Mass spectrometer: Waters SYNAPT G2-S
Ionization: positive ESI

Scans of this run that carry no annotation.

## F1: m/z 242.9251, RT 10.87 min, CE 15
mass/charge: 110.073 133.076 145.075 159.088 160.086 162.094 165.137 176.114 184.115 186.188 187.090 205.057 209.115 213.124 215.155
Abund: 0.529 0.471 0.559 0.471 0.529 0.490 0.471 0.618 0.735 1.000 0.765 0.412 0.500 0.676 0.441

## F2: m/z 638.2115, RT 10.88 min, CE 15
mass/charge: 114.894 124.921 175.106 184.885 207.003 240.150 266.924 283.896 284.263 300.797 342.015 342.219 409.467 474.180 502.384 530.120 532.413 588.522
Abund: 0.661 0.500 0.500 0.393 0.571 0.410 0.500 1.000 0.500 0.411 0.554 0.625 0.500 0.500 0.554 0.464 1.000 0.411

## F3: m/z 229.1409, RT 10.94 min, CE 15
mass/charge: 107.039 128.062 131.066 133.103 134.099 148.110 149.072 149.083 157.092 174.065 174.130 185.792 189.800 190.184 196.088 219.834 229.140
Abund: 0.254 0.238 0.333 0.508 0.302 0.333 0.905 0.492 0.238 0.460 0.254 0.254 0.333 1.000 0.238 0.381 0.333

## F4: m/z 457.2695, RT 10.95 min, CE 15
mass/charge: 112.895 184.888 185.893 236.992 243.996 311.206 323.129 325.052 342.845 393.159 394.150 418.176 433.058 442.850
Abund: 1.000 0.645 0.677 0.452 0.871 0.774 0.871 0.548 0.516 0.484 0.516 0.871 0.452 0.645

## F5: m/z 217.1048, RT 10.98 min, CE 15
mass/charge: 103.905 118.064 120.079 122.937 128.061 135.907 138.166 143.069 154.128 156.091 157.887 159.092 161.091 163.033 163.138 164.945 178.098 197.785
Abund: 0.324 0.311 0.294 0.419 0.378 1.000 0.324 0.338 0.392 0.365 0.459 0.446 0.432 0.378 0.406 0.297 0.311 0.392

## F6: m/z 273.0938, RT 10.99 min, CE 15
mass/charge: 135.004 136.089 137.074 151.110 158.096 177.105 187.111 188.114 193.150 216.174 244.136
Abund: 0.400 0.543 0.800 0.657 0.428 0.771 0.428 1.000 0.513 0.743 0.428

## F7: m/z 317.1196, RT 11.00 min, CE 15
mass/charge: 114.861 114.892 121.041 124.114 135.080 163.087 184.887 184.903 193.134 195.997 199.778 235.100 271.107 278.795 302.138 315.350 317.122
Abund: 0.234 0.212 0.235 0.282 0.271 0.306 0.282 0.188 0.412 0.435 0.177 0.188 0.177 0.200 0.224 0.294 1.000

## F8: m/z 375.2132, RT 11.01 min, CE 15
mass/charge: 114.893 213.119 227.800 234.127 257.173 313.178 332.058 375.217
Abund: 1.000 0.459 0.378 0.703 0.676 0.757 0.540 0.730

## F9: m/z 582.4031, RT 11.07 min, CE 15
mass/charge: 106.949 158.965 174.938 184.890 224.025 240.858 244.898 244.922 258.959 303.861 311.291 379.921 406.492 415.171 476.395 553.376 572.693 582.403
Abund: 0.056 0.163 0.070 0.063 0.077 0.070 0.067 0.070 0.094 0.060 0.057 0.063 0.117 0.067 0.094 0.067 0.063 1.000

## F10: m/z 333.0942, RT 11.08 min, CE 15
mass/charge: 123.081 191.131 241.276
Abund: 0.694 0.528 1.000

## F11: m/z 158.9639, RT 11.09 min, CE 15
mass/charge: 103.038 114.130 118.068 119.064 119.073 120.043 133.072 142.064 146.057 146.097
Abund: 0.430 0.597 0.334 0.549 0.645 1.000 0.549 0.765 0.406 0.430

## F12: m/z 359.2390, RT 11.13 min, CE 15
mass/charge: 126.973 131.988 170.934 186.914 224.027 226.925 232.091 244.932 247.036 290.909 298.962 302.728 311.663 314.159 314.897 341.188 354.121 359.238
Abund: 0.058 0.048 0.066 0.064 0.069 0.051 0.053 0.094 0.051 0.038 0.066 0.058 0.048 0.130 0.038 0.051 0.153 1.000

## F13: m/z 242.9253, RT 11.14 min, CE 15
mass/charge: 124.084 125.080 131.058 143.060 147.095 156.067 158.099 160.093 170.085 172.116 174.098 186.118 187.125 200.144 224.103 228.089 229.078 236.982
Abund: 0.754 0.328 0.311 1.000 0.656 0.344 0.344 0.475 0.754 0.361 0.295 0.279 0.524 0.312 0.361 0.426 0.623 0.590

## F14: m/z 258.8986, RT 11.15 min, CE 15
mass/charge: 108.058 113.070 131.087 137.077 145.063 146.096 160.086 161.108 162.111 226.103 230.098
Abund: 0.644 0.755 0.356 0.378 0.511 0.578 0.422 0.333 0.371 0.644 1.000

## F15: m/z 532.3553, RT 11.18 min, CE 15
mass/charge: 122.836 141.871 150.136 211.995 255.979 271.271 313.887 337.733 350.879 362.964 443.970 449.277 451.151 466.946 488.375 494.263 503.807 532.363
Abund: 0.575 0.550 0.475 0.525 0.538 0.450 0.462 0.462 0.612 0.562 0.975 0.450 0.475 0.488 0.462 0.475 0.450 1.000

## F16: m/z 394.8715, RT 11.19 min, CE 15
mass/charge: 111.093 148.928 198.166 215.986 264.231 267.204 296.159 324.325 325.984 368.683
Abund: 0.365 0.349 0.397 0.587 0.428 1.000 0.333 0.254 0.873 0.254

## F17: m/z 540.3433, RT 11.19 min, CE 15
mass/charge: 200.858 226.017 232.890 282.010 283.268 296.347 299.123 313.307 322.042 342.751 360.809 403.220 405.975 447.074 449.460 472.556 490.477 511.602
Abund: 0.682 0.545 1.000 0.750 0.477 0.386 0.341 0.682 0.705 0.523 0.682 0.409 0.682 0.432 0.523 0.364 0.477 0.500

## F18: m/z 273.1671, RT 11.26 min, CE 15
mass/charge: 115.841 121.109 124.084 152.048 181.084 185.110 196.108 205.108 214.158 215.152 222.036 235.988 242.100 261.215 273.164
Abund: 0.725 0.525 0.475 0.375 0.450 0.400 0.375 0.725 0.475 1.000 0.400 0.950 0.425 0.550 0.958

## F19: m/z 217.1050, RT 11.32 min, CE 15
mass/charge: 103.078 105.069 121.090 131.058 131.069 134.080 148.087 161.096 162.077 174.105 174.110 177.115 190.103 191.133 200.087 202.006 217.106
Abund: 0.250 0.233 0.517 0.633 0.300 0.396 0.667 1.000 0.433 0.300 0.363 0.267 0.467 0.250 0.283 0.315 0.650

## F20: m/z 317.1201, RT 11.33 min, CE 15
mass/charge: 103.055 133.101 159.029 159.826 175.853 184.886 201.112 217.072 229.139 229.148 263.723 295.777 299.160 301.253 312.876 317.120
Abund: 0.443 0.574 0.312 0.492 0.426 0.738 0.459 0.377 0.295 0.262 0.279 0.312 0.377 0.541 0.394 1.000

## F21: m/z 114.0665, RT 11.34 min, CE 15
mass/charge: 114.064
Abund: 1.000

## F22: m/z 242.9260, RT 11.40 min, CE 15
mass/charge: 111.053 120.078 124.088 130.964 135.043 146.084 156.818 159.109 162.091 170.097 171.102 175.852 176.123 195.096 212.100 218.094 228.167 230.133
Abund: 0.326 0.326 0.671 0.367 0.347 0.347 0.531 0.633 0.653 0.490 0.408 0.347 0.405 0.428 0.490 0.633 0.653 1.000

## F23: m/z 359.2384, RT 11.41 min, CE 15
mass/charge: 106.947 133.078 186.912 189.161 202.063 206.963 224.061 232.130 249.889 287.189 313.174 333.145 359.239
Abund: 0.029 0.044 0.029 0.040 0.036 0.029 0.098 0.031 0.033 0.040 0.031 0.056 1.000

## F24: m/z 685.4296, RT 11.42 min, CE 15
mass/charge: 155.131 202.887 222.079 246.982 302.852 328.076 361.025 398.901 459.461 484.355 519.417 555.522 562.519 571.658 582.513 591.964 661.753 685.422
Abund: 0.203 0.344 0.243 0.196 0.297 0.277 0.291 0.270 0.196 0.203 0.223 0.304 0.291 0.250 0.318 0.331 0.297 1.000

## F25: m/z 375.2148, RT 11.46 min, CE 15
mass/charge: 109.078 198.872 208.965 210.126 212.272 313.285 345.729
Abund: 0.507 0.224 0.373 0.239 0.313 0.388 1.000

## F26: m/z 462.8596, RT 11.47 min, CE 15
mass/charge: 106.951 122.924 168.870 175.065 200.861 260.036 300.031 322.168 358.018 408.242 419.711 435.030
Abund: 0.745 1.000 0.386 0.471 0.392 0.706 0.980 0.451 0.274 0.392 0.314 0.392

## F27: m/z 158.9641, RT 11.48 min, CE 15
mass/charge: 135.090 146.077
Abund: 0.900 1.000

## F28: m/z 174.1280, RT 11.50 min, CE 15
mass/charge: 104.054 105.070 108.069 116.068 124.029 126.115 130.067 134.040 135.820 150.806 151.040 156.884 158.094 159.065 159.106 160.085 166.112 169.078
Abund: 0.659 0.432 0.432 0.432 0.523 0.432 0.614 0.517 0.455 0.909 0.455 1.000 0.636 0.523 0.432 0.455 0.727 0.523

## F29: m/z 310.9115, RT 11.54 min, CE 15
mass/charge: 105.032 144.094 158.096 176.875 213.090 214.136 238.232 250.152 254.140 266.883 283.189
Abund: 0.215 1.000 0.554 0.369 0.708 0.215 0.246 0.292 0.231 0.292 0.569

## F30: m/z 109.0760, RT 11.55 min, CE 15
mass/charge: 108.083
Abund: 1.000

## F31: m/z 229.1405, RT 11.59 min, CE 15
mass/charge: 106.958 134.060 136.100 146.078 147.930 160.089 170.075 172.073 172.114 173.082 174.067 174.101 185.079 188.222 189.020 197.116 215.133 229.141
Abund: 0.581 0.351 0.473 0.257 0.392 0.392 0.392 0.230 0.203 0.243 0.240 0.216 0.230 0.324 0.351 0.216 0.243 1.000

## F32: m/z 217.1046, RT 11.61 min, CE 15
mass/charge: 106.070 115.055 123.092 130.067 131.061 131.086 151.061 158.093 160.075 161.109 164.103 173.111 174.128 175.085 175.827 176.070 215.064 217.108
Abund: 0.325 0.300 0.288 0.288 0.425 0.737 0.262 0.275 0.275 0.300 0.600 0.438 0.250 0.562 0.300 0.413 0.475 1.000

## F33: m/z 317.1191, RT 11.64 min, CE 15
mass/charge: 101.121 103.134 116.059 125.034 146.039 191.126 192.017 205.829 207.001 211.095 246.242 252.004 257.211 259.968 281.273 284.303 302.138 317.121
Abund: 0.485 0.697 0.439 0.470 0.409 0.424 0.455 1.000 0.424 0.379 0.545 0.606 0.591 0.394 0.439 0.500 0.561 0.591

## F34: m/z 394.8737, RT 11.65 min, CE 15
mass/charge: 143.016 158.071 194.871 214.156 278.129 303.221 315.955 323.018 349.746 354.956 357.143 365.400 369.320 378.249
Abund: 0.269 0.329 0.370 0.192 0.205 0.205 0.192 0.247 0.411 0.288 0.575 1.000 0.548 0.479

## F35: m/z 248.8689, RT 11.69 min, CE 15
mass/charge: 118.072 146.096 169.057 207.165 232.174
Abund: 1.000 0.625 0.469 0.969 0.594

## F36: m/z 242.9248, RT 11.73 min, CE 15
mass/charge: 104.880 116.049 120.079 123.076 144.055 148.086 164.093 175.121 175.135 198.126 203.127 203.151 206.139 212.114 227.136
Abund: 0.489 0.842 0.938 0.688 0.875 0.562 0.656 0.688 0.719 0.719 0.531 1.000 0.969 0.500 0.562

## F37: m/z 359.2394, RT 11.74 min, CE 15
mass/charge: 158.963 159.816 186.918 209.955 218.104 250.906 253.095 263.126 268.302 300.222 302.043 309.266 315.887 317.167 317.746 325.107 359.236 359.244
Abund: 0.073 0.166 0.073 0.151 0.112 0.073 0.112 0.166 0.122 0.146 0.166 0.088 0.098 0.083 0.093 0.073 0.644 1.000

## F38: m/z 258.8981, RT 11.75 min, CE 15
mass/charge: 112.863 115.054 123.093 133.076 144.079 157.050 161.103 170.096 173.145 184.062 187.165 200.109 201.109 202.133 219.160 246.190 248.991 257.127
Abund: 0.722 0.528 0.861 0.639 0.915 0.444 0.658 1.000 0.528 0.694 0.806 0.500 0.528 0.611 0.806 0.472 0.556 0.551

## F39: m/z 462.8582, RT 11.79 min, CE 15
mass/charge: 107.056 122.926 174.013 213.059 223.851 290.133 345.911 350.658 351.821 374.230
Abund: 0.585 1.000 0.385 0.487 0.667 0.667 0.487 0.487 0.359 0.718

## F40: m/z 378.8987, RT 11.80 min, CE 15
mass/charge: 112.956 249.796 264.153 294.170 323.210 327.077 341.147 345.034
Abund: 1.000 0.590 0.820 0.385 0.564 0.385 0.487 0.923

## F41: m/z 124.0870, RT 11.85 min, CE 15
mass/charge: 100.099 109.078 112.919 117.887 120.959 124.088
Abund: 0.371 0.583 1.000 0.292 0.583 0.854

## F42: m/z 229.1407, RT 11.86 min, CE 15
mass/charge: 103.957 147.089 156.057 161.121 171.056 173.108 174.127 177.116 186.126 200.116 202.107 203.116 210.965 229.142
Abund: 0.438 0.562 0.594 0.687 0.844 0.625 0.500 0.594 0.438 0.938 0.594 0.652 1.000 0.594

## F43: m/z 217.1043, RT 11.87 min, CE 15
mass/charge: 124.085 135.094 136.020 143.071 148.088 158.095 159.090 161.093 171.083 172.102 176.106 178.138 179.126 193.174 202.077 204.145 209.894 217.108
Abund: 0.391 0.488 0.651 0.698 0.372 1.000 0.628 0.814 0.512 0.582 0.554 0.442 0.535 0.326 0.582 0.372 0.372 0.954

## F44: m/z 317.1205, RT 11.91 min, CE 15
mass/charge: 110.088 144.064 153.072 186.966 202.892 205.785 206.177 209.941 243.306 250.127 255.835 258.966 271.253 271.311 276.009 279.294 314.856 317.122
Abund: 0.190 0.264 0.143 0.195 0.269 0.370 0.201 0.185 0.164 0.153 0.190 0.169 0.169 0.164 0.153 0.158 0.164 1.000

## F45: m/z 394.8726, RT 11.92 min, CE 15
mass/charge: 124.924 190.046 206.249 206.995 259.753 260.114 261.219 283.184 300.178 308.916 361.741 364.997 372.994 384.206 384.824 389.994
Abund: 0.283 1.000 0.415 0.604 0.302 0.415 0.415 0.264 0.358 0.396 0.283 0.283 0.340 0.415 0.812 0.415

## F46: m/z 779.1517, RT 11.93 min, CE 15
mass/charge: 112.893 164.169 190.910 298.932 311.301 338.408 425.831 427.366 436.172 508.839 525.070 548.201 646.033 685.909 715.346 755.315 777.360 779.155
Abund: 0.191 0.219 0.191 0.239 0.253 0.287 0.205 0.294 0.178 0.328 0.280 0.225 0.417 0.191 0.280 0.246 0.376 1.000

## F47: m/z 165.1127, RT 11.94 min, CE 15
mass/charge: 107.059 119.128 119.998 123.091 124.095 135.093 148.113 165.111
Abund: 1.000 0.323 0.692 0.365 0.327 0.577 0.558 0.385

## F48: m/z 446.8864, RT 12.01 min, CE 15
mass/charge: 118.971 180.990 184.938 243.927 311.085
Abund: 1.000 0.375 0.650 0.471 0.775

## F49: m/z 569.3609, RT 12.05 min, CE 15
mass/charge: 148.987 242.032 245.083 290.860 324.237 326.367 355.405 366.195 375.021 413.009 425.470 444.850 509.865 543.051 553.599 561.338 569.353 569.361
Abund: 0.099 0.097 0.130 0.085 0.090 0.101 0.182 0.097 0.111 0.125 0.116 0.092 0.137 0.101 0.097 0.090 0.482 1.000

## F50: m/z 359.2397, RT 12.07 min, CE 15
mass/charge: 134.097 144.057 176.987 182.096 184.930 226.911 238.205 240.268 273.090 284.146 303.179 315.148 344.181 355.323 359.239
Abund: 0.082 0.072 0.038 0.038 0.077 0.038 0.036 0.049 0.044 0.038 0.051 0.105 0.062 0.059 1.000

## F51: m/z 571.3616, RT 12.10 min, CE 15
mass/charge: 133.089 142.916 210.009 216.126 219.206 230.969 323.904 333.913 395.197 405.796 406.808 418.322 423.402 446.220 486.945 487.113 558.784 571.360
Abund: 0.199 0.182 0.292 0.158 0.172 0.175 0.144 0.185 0.178 0.141 0.247 0.196 0.196 0.226 0.172 0.141 0.165 1.000

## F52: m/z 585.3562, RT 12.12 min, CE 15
mass/charge: 180.034 232.810 249.298 324.069 326.833 376.455 384.347 399.743 415.301 418.123 419.142 455.145 467.252 481.282 501.949 537.355 556.218 570.208
Abund: 0.411 0.456 1.000 0.391 0.391 0.391 0.783 0.413 0.348 0.413 0.413 0.391 0.717 0.413 0.413 0.413 0.522 0.370

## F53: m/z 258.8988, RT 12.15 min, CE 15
mass/charge: 114.066 116.061 131.071 143.061 156.077 160.088 173.111 177.112 179.117 188.114 188.120 190.225 200.106 213.113 230.126 245.115 247.117
Abund: 0.971 0.545 0.441 0.676 0.471 0.706 0.765 0.618 1.000 0.575 0.617 0.765 0.706 0.676 0.588 0.441 0.471

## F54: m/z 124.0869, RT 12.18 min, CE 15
mass/charge: 100.036 114.077 121.144 124.090
Abund: 1.000 0.400 0.457 0.571

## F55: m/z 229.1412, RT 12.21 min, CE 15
mass/charge: 117.069 130.064 133.078 135.100 142.085 146.079 148.090 153.073 153.114 174.093 174.125 174.139 189.133 198.089
Abund: 0.429 0.974 0.564 0.487 0.590 0.923 0.795 0.461 0.359 0.539 0.385 0.769 1.000 0.718

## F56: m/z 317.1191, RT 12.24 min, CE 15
mass/charge: 115.131 128.993 142.907 154.180 154.811 154.968 156.922 167.840 171.870 174.090 222.001 222.049 226.220 239.258 242.867 254.090 300.100 317.120
Abund: 0.303 0.204 0.243 0.183 0.164 0.184 0.177 0.211 0.257 0.171 0.164 0.276 0.335 0.171 0.191 0.164 0.171 1.000

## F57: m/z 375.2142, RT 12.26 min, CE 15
mass/charge: 204.889 220.888 241.041 249.205 286.977 332.282 335.379 359.335
Abund: 1.000 0.857 0.929 0.724 0.655 0.759 0.552 0.862

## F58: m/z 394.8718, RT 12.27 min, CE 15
mass/charge: 132.080 158.974 168.949 281.076 294.974 331.775
Abund: 0.516 1.000 0.548 0.903 0.839 1.000

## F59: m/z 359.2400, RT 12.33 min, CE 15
mass/charge: 151.912 185.116 195.162 224.027 257.081 273.862 276.126 281.140 283.063 286.197 293.973 301.098 329.211 329.846 340.357 342.833 350.937 359.238
Abund: 0.053 0.060 0.046 0.058 0.051 0.063 0.058 0.043 0.068 0.080 0.063 0.094 0.048 0.046 0.048 0.068 0.077 1.000

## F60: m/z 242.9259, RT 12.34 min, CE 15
mass/charge: 117.059 122.072 136.089 144.867 146.098 168.085 181.938 184.096 185.073 187.104 191.899 201.098
Abund: 0.556 1.000 0.311 0.333 0.978 0.889 0.578 0.355 0.400 0.378 0.311 0.867

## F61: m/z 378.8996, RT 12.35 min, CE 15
mass/charge: 159.052 183.164 199.081 220.197 225.106 248.115 284.919 325.824 330.660 370.092
Abund: 0.233 1.000 0.250 0.317 0.250 0.233 0.250 0.317 0.950 0.233

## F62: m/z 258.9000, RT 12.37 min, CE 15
mass/charge: 107.074 123.043 132.081 140.135 141.936 152.104 155.063 160.077 176.980 190.106 195.246 198.111 202.100 214.034 222.033 225.857 232.907 240.269
Abund: 0.324 0.380 0.423 0.352 0.380 0.605 0.789 0.465 0.591 0.394 0.366 0.324 0.620 0.465 0.507 0.423 1.000 0.366

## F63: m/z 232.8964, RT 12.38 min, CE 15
mass/charge: 105.071 125.889 136.087 143.035 144.079 149.094 149.882 160.956 174.064 174.122 190.132 217.116
Abund: 0.633 0.767 0.667 0.500 0.860 1.000 0.523 0.500 0.767 0.767 0.533 0.567

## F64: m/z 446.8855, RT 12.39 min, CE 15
mass/charge: 106.951 166.090 170.069 174.940 176.936 184.989 213.994 234.929 238.210 262.165 270.898 343.767
Abund: 0.923 0.577 0.577 0.692 1.000 0.808 0.654 0.923 0.615 0.846 0.962 0.769

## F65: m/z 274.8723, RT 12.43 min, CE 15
mass/charge: 101.960 106.065 110.928 128.061 136.988 157.055 161.796 167.835 169.895 180.077 196.233 200.824 201.046 209.024 216.111 219.096 254.181 257.111
Abund: 0.255 0.549 0.323 0.490 0.304 0.323 0.382 0.255 0.314 0.314 0.274 0.265 1.000 0.431 0.304 0.274 0.363 0.461

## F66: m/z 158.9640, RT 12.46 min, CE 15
mass/charge: 102.091 106.043 115.055 117.058 121.093 143.073
Abund: 0.342 0.390 0.240 0.215 1.000 0.528

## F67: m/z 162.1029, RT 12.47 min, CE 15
mass/charge: 104.047 107.072 108.071 133.080 135.094 137.095 150.025 150.113 159.087 162.100
Abund: 0.304 0.533 0.406 0.217 0.520 0.652 1.000 0.261 0.565 0.522

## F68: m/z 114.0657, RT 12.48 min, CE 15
mass/charge: 114.070
Abund: 1.000

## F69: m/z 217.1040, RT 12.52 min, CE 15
mass/charge: 109.072 120.054 120.080 132.081 133.103 134.070 135.092 136.089 141.931 159.068 161.104 161.111 162.087 162.105 172.089 175.033 202.120 217.108
Abund: 0.472 0.444 0.806 0.806 0.917 0.528 0.468 1.000 0.500 0.806 0.472 0.547 1.000 0.528 0.750 0.417 0.472 0.444

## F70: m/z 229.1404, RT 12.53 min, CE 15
mass/charge: 101.965 117.058 132.056 142.086 148.086 148.113 150.085 163.099 172.089 174.103 179.082 188.143 189.113 190.143 196.910 202.087 216.123 229.143
Abund: 0.375 0.344 0.245 0.344 0.375 0.375 0.359 0.312 0.656 0.297 0.297 0.656 0.297 0.484 0.234 0.562 0.312 1.000

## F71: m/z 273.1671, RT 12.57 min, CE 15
mass/charge: 132.068 134.917 147.067 149.059 159.147 161.061 171.100 191.892 200.894 218.249 220.846 230.825 231.733 241.996 258.004 259.145 261.049 263.293
Abund: 0.377 0.739 0.362 0.435 0.464 0.493 0.681 0.362 0.493 0.434 0.377 0.493 0.551 1.000 0.377 0.609 0.377 0.420

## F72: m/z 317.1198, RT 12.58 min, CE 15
mass/charge: 121.034 125.861 133.076 146.944 147.866 183.955 197.229 203.779 206.860 231.244 245.102 259.156 260.088 260.157 261.067 303.835 317.116
Abund: 0.132 0.161 0.329 0.112 0.196 0.153 0.287 0.259 0.098 0.259 0.161 0.161 0.147 0.161 0.182 0.168 1.000

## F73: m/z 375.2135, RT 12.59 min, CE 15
mass/charge: 125.072 153.978 186.099 231.059 248.123 255.239 289.284 293.190 330.931 334.224 349.915
Abund: 1.000 0.604 0.434 0.434 0.264 0.302 0.358 0.358 0.773 0.340 0.358

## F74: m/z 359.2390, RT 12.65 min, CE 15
mass/charge: 132.981 134.091 193.016 219.115 260.862 267.205 275.092 290.785 297.099 297.210 321.186 325.761 325.992 332.807 359.241
Abund: 0.064 0.092 0.068 0.075 0.159 0.108 0.098 0.064 0.058 0.051 0.061 0.095 0.061 0.071 1.000
